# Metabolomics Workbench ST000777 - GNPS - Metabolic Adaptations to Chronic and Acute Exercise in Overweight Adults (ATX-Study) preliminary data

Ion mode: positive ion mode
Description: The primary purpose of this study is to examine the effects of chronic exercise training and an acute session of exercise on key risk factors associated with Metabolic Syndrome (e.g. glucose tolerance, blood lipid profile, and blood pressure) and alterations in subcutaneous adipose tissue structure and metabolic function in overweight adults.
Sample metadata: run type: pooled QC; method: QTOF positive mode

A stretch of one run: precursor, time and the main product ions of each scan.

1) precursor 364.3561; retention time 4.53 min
'364.3601' '100'
'100.1150' '7'
'241.1542' '6'

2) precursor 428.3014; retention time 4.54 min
'428.3035' '100'
'271.1480' '25'
'299.1380' '21'
'102.1298' '13'
'271.1647' '4'
'88.1134' '4'
'133.0828' '3'
'180.0097' '2'

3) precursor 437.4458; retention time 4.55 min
'437.4520' '100'
'392.3029' '37'
'88.1177' '15'
'350.3346' '15'
'150.0315' '13'
'256.9614' '13'
'100.1093' '11'
'149.0157' '10'
'149.0273' '7'
'98.9757' '5'
'392.2915' '5'
'71.0845' '5'

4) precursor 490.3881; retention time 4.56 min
'490.3935' '100'
'100.1131' '41'
'391.2914' '9'
'83.0876' '6'
'149.0247' '2'
'55.0574' '2'
'417.3426' '2'
'417.3614' '1'

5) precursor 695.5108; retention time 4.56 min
'695.5063' '100'
'636.4371' '34'
'580.5373' '29'
'512.4399' '19'
'512.4650' '10'

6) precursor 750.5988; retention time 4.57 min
'413.2686' '100'
'184.0744' '25'

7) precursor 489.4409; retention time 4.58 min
'489.4427' '100'
'416.3505' '18'
'317.1088' '11'
'204.9833' '6'
'350.3114' '6'
'472.3413' '6'
'360.2059' '4'
'416.3699' '3'
'123.1152' '3'
'365.1641' '2'
'317.0969' '2'
'133.0856' '1'
'169.0856' '1'

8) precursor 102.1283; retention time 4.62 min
'102.1298' '100'
'60.0471' '29'
'60.0842' '18'
'58.0711' '3'

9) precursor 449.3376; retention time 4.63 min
'449.3378' '100'
'59.0624' '31'
'350.3420' '4'
'389.0396' '2'
'203.0401' '1'

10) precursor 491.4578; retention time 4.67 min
'491.4568' '100'
'100.1142' '22'
'418.3652' '11'
'101.1066' '6'
'418.3797' '5'
'123.1187' '5'
'83.0870' '4'
'101.1172' '4'
'392.2905' '3'
'55.0567' '2'
'84.0838' '1'

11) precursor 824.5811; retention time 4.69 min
'806.5672' '100'
'824.5791' '95'
'184.0727' '21'

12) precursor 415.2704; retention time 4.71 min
'355.1121' '100'
'89.1161' '75'
'295.1996' '68'
'88.1140' '62'

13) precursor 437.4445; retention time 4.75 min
'420.3230' '100'
'392.2870' '35'
'150.0251' '30'
'149.0217' '28'
'88.1109' '24'
'392.2599' '23'
'149.0281' '18'
'168.0362' '10'
'256.9627' '9'
'377.2113' '8'

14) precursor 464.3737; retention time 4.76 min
'431.0695' '100'

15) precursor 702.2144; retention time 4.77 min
'702.2148' '100'
'355.0681' '46'
'371.1039' '42'
'429.0922' '34'
'445.1161' '29'
'341.0189' '21'
'281.0525' '15'
'667.1791' '11'
'223.0657' '11'
'297.0880' '7'
'266.9971' '7'
'207.0357' '7'
'651.1453' '6'
'667.1474' '4'
'324.9875' '3'
'519.1349' '3'
'221.0872' '2'
'147.0643' '2'

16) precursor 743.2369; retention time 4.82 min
'743.2310' '100'
'683.4924' '32'
'559.5106' '19'
'352.3473' '8'
'59.0659' '6'
'184.0751' '6'

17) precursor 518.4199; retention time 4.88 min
'445.3927' '100'
'459.2440' '51'
'100.1129' '24'

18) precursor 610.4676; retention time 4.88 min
'610.4719' '100'
'431.3894' '79'
'165.0892' '55'
'431.3694' '10'
'281.0557' '10'
'180.0921' '5'

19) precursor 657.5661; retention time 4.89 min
'657.5693' '100'
'558.4639' '73'
'597.4193' '17'
'597.3928' '5'

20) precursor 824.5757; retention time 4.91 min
'824.5779' '100'
'806.5698' '92'
'184.0750' '21'

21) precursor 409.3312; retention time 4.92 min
'392.2939' '100'
'149.0252' '77'
'392.2762' '50'
'150.0285' '45'
'392.2606' '22'
'348.9884' '21'
'168.0378' '12'
'151.0786' '9'
'71.0958' '3'

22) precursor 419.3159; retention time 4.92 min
'419.3192' '100'
'149.0223' '46'
'71.0876' '11'
'127.1536' '5'
'89.1145' '4'
'298.9731' '4'

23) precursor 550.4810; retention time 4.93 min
'550.4764' '100'
'318.1084' '57'
'88.1138' '28'
'490.2556' '17'
'317.0979' '16'
'490.2370' '10'
'204.9777' '3'

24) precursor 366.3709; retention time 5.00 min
'279.0936' '100'
'366.3753' '65'
'88.1130' '39'
'284.2931' '23'
'201.0453' '10'
'282.1494' '10'
'223.1028' '9'
'283.1769' '5'
'102.0920' '3'
'100.1123' '3'

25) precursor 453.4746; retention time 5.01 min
'453.4681' '100'
'436.2154' '86'
'366.2417' '79'
'88.1152' '70'
'239.1387' '9'
'102.1255' '6'

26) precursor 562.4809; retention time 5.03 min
'562.4893' '100'
'100.1121' '49'
'502.3330' '34'
'213.1086' '18'
'502.3741' '14'
'88.1181' '6'
'88.1095' '3'

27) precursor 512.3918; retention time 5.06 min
'327.2020' '100'
'495.3728' '47'
'430.2461' '22'
'399.3214' '21'
'375.3253' '20'
'467.3678' '17'
'133.0861' '15'
'89.0591' '14'
'151.0995' '13'
'421.3747' '11'
'435.3508' '5'
'125.0591' '3'

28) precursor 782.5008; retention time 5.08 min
'782.5117' '100'
'697.5270' '96'
'638.4470' '23'
'184.0725' '21'
'764.5590' '12'
'514.4568' '10'
'540.5350' '4'
'780.0834' '4'
'617.4114' '4'
'700.4815' '3'
'599.4974' '3'
'764.5008' '2'
'623.5013' '2'
'522.5225' '2'
'720.4843' '2'
'720.5306' '2'

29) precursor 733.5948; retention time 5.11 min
'675.5433' '100'
'184.0731' '30'
'733.5924' '21'

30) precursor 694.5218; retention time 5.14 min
'694.5203' '100'
'579.5410' '46'
'579.5109' '6'
'492.4761' '5'
'474.4615' '5'
'346.0130' '2'

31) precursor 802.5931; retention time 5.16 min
'784.5814' '100'
'802.5984' '53'
'184.0733' '19'

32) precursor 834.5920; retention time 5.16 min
'834.5895' '100'
'816.5793' '29'
'492.4743' '29'
'492.4904' '12'
'816.6161' '11'
'775.5269' '11'
'264.2694' '7'
'775.5002' '7'
'184.0708' '7'
'236.2384' '6'
'774.5509' '4'
'774.5175' '2'

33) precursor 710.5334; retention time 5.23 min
'697.5186' '100'
'710.5370' '48'
'569.4271' '31'
'540.4678' '23'
'519.4850' '23'
'697.4810' '17'
'514.4419' '15'
'184.0783' '9'
'514.4627' '7'

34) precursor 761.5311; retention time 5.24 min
'703.5660' '100'
'702.5554' '33'
'184.0700' '26'
'702.5734' '21'
'761.5242' '14'
'723.5336' '14'
'664.4496' '10'
'185.0729' '10'
'723.5541' '9'
'186.0774' '8'
'732.0280' '6'
'759.1238' '5'
'731.5403' '5'
'540.4590' '5'
'540.4839' '4'
'731.5096' '4'
'576.5058' '3'
'124.9984' '2'

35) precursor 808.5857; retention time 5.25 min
'808.5809' '100'
'723.5419' '27'
'790.5758' '17'
'184.0730' '11'
'664.4700' '9'
'540.4665' '7'
'649.5103' '3'
'625.5328' '2'
'723.5023' '1'

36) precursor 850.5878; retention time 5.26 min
'850.5928' '100'
'832.5858' '79'
'184.0714' '20'
'667.5126' '5'
'791.4832' '3'
'790.5063' '3'

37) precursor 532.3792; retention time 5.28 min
'532.3857' '100'
'515.3475' '17'
'459.3960' '16'
'515.3715' '11'
'277.2094' '8'

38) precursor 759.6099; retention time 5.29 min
'701.5622' '100'
'184.0734' '27'

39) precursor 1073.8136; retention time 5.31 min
'723.5430' '100'
'1073.8179' '51'
'664.4690' '18'
'540.4738' '7'
'724.5435' '4'

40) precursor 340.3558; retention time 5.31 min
'211.0980' '100'
'323.2169' '50'
'57.0728' '33'
'73.0292' '28'
'87.0457' '26'
'213.1183' '20'
'102.1245' '19'
'88.1132' '15'
'98.9767' '14'

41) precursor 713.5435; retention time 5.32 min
'702.6061' '100'
'184.0735' '77'
'654.4688' '48'
'654.4188' '21'

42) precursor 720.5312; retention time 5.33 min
'720.5305' '100'
'500.4787' '18'
'518.4899' '8'
'313.1402' '6'
'690.9951' '4'
'184.0726' '4'
'690.9850' '2'
'280.2548' '2'
'283.2786' '1'
'149.0208' '1'

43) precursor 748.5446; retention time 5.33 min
'748.5473' '100'
'184.0727' '12'
'341.0993' '2'

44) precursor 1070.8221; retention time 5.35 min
'1070.8103' '100'
'723.5487' '6'
'724.5303' '4'
'691.0085' '4'
'720.5475' '3'

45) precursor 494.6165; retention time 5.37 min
'102.1284' '100'
'103.1304' '36'
'477.4044' '22'
'88.1115' '20'
'453.3320' '19'
'395.4066' '17'
'477.3012' '14'
'365.1780' '12'
'407.2253' '11'
'446.3681' '10'
'464.3781' '9'
'104.0695' '9'
'143.1593' '9'
'104.1094' '7'
'421.3968' '7'
'187.0393' '7'
'435.4056' '6'
'421.2592' '6'

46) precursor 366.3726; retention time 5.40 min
'279.0938' '100'
'366.3777' '70'
'88.1134' '54'
'349.3444' '19'
'331.3378' '9'
'283.1779' '9'
'100.1097' '8'
'201.0441' '7'
'201.0571' '5'
'223.1163' '3'

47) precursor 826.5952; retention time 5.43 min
'808.5833' '100'
'826.5870' '76'
'643.4725' '32'
'767.4631' '27'
'184.0726' '20'
'643.5118' '2'

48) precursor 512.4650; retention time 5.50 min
'512.4710' '100'
'327.2004' '55'
'495.3885' '12'
'133.0879' '6'
'89.0623' '2'

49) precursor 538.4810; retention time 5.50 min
'538.4794' '100'
'88.1141' '16'
'179.1124' '5'
'451.3814' '5'

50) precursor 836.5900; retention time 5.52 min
'778.5448' '100'
'836.5953' '69'
'184.0748' '57'
'818.5986' '37'
'429.3753' '25'
'165.0894' '25'
'776.5147' '20'
'751.5502' '4'
'651.5444' '4'

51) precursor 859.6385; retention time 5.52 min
'413.2671' '100'
'799.4904' '68'
'859.6305' '67'
'469.3273' '50'
'711.5416' '43'
'519.4863' '39'
'283.0214' '38'
'625.5234' '36'
'801.5828' '33'
'842.5013' '28'
'777.5272' '21'
'801.5660' '16'
'469.3603' '12'
'413.2914' '12'
'283.0358' '10'
'452.3844' '8'
'577.5275' '5'
'100.1123' '4'

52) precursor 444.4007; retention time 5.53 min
'427.3015' '100'
'427.3776' '97'
'185.1178' '62'
'315.1792' '58'
'133.0871' '12'
'233.1906' '11'
'121.0665' '8'
'89.0649' '5'
'73.0287' '4'

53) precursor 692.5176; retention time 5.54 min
'184.0742' '100'
'692.5074' '85'
'692.5260' '73'
'186.0779' '63'
'185.0759' '30'
'86.1032' '15'
'519.4840' '14'

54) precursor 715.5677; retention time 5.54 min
'715.5708' '100'
'184.0736' '46'
'519.5001' '5'
'697.5546' '4'
'86.0960' '1'
'680.4717' '1'
'616.1594' '1'

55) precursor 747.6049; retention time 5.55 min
'747.5998' '100'
'184.0737' '39'
'689.5651' '37'
'729.5753' '8'
'688.4421' '4'
'125.0018' '3'
'687.3455' '3'
'520.5028' '3'
'185.0796' '3'
'104.1089' '1'

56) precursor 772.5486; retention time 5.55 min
'772.5531' '100'
'184.0716' '16'
'712.5356' '4'

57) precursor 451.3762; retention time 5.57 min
'451.3782' '100'
'352.3545' '19'
'409.3396' '18'
'251.1659' '11'
'59.0614' '9'
'247.1695' '9'
'88.1221' '3'

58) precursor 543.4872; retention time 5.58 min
'543.4881' '100'
'470.3979' '16'
'508.3336' '4'
'470.4301' '2'
'123.1226' '2'
'404.3576' '2'
'508.3606' '2'
'526.4683' '1'
'226.0089' '1'
'478.2964' '1'
'508.3179' '1'
'305.3214' '1'

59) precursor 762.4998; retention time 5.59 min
'762.4938' '100'
'621.4862' '78'
'184.0739' '53'
'704.5307' '21'
'335.2604' '13'
'184.0623' '10'
'702.3147' '6'
'337.2644' '6'
'125.0031' '4'

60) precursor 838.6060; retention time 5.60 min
'780.5527' '100'
'753.5220' '34'
'838.6033' '27'
'578.5198' '20'
'184.0744' '17'
'570.4608' '7'
'577.5086' '4'
'820.6306' '4'
'694.4452' '3'
'694.4191' '2'
'778.5405' '2'

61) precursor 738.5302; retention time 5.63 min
'597.4883' '100'
'679.4922' '36'
'555.5007' '16'
'184.0703' '8'
'555.4806' '7'
'678.4638' '4'
'554.4924' '3'
'678.5021' '3'
'725.5598' '2'
'555.4539' '2'

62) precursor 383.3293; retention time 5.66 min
'383.3326' '100'
'247.2397' '10'
'322.9921' '8'
'271.1623' '6'
'155.0840' '5'
'59.0596' '2'

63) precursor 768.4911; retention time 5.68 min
'184.0716' '100'
'709.4269' '46'
'725.5553' '12'
'650.1138' '11'
'579.5293' '10'
'709.4498' '10'
'125.0017' '6'
'627.5226' '5'
'162.9521' '4'

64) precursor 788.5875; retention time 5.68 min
'730.5394' '100'
'788.5876' '48'
'184.0736' '17'

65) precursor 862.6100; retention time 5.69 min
'844.6136' '100'
'520.5085' '88'
'804.5466' '71'
'264.2705' '32'
'538.5205' '15'
'502.4894' '11'
'184.0724' '9'
'502.5194' '5'
'700.5793' '5'
'256.2584' '4'
'752.5151' '4'
'682.5703' '4'
'252.2635' '3'
'682.5403' '3'
'802.5612' '3'
'802.5079' '2'
'282.2914' '2'

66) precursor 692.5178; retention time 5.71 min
'184.0740' '100'
'692.5131' '27'
'125.0021' '6'

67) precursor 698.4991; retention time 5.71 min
'698.4914' '100'
'653.4572' '49'
'681.4492' '10'
'413.3434' '4'

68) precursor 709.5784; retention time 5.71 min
'709.5812' '100'
'650.5048' '33'
'526.5092' '14'
'526.5386' '8'
'184.0735' '7'
'185.0789' '1'

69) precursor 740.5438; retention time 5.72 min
'681.5095' '100'
'557.5072' '90'
'556.4946' '90'
'599.4964' '78'
'184.0738' '59'
'88.1132' '30'
'681.4345' '22'
'146.9841' '15'

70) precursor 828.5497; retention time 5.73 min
'828.5480' '100'
'769.4835' '15'
'645.4901' '12'
'184.0737' '8'
'810.6203' '4'
'146.9837' '1'
'810.5922' '1'
'769.5074' '1'

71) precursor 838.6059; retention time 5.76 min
'780.5529' '100'
'838.6128' '21'
'184.0725' '15'

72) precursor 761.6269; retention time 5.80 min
'703.5726' '100'
'184.0721' '28'
'761.6193' '18'

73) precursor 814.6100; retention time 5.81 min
'756.5530' '100'
'814.6097' '18'
'184.0734' '14'
'631.4630' '3'
'796.6152' '2'

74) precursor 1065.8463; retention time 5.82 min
'703.5724' '100'
'725.5541' '86'
'1065.8535' '69'
'184.0715' '20'
'666.4830' '16'
'704.5899' '9'
'704.5572' '5'
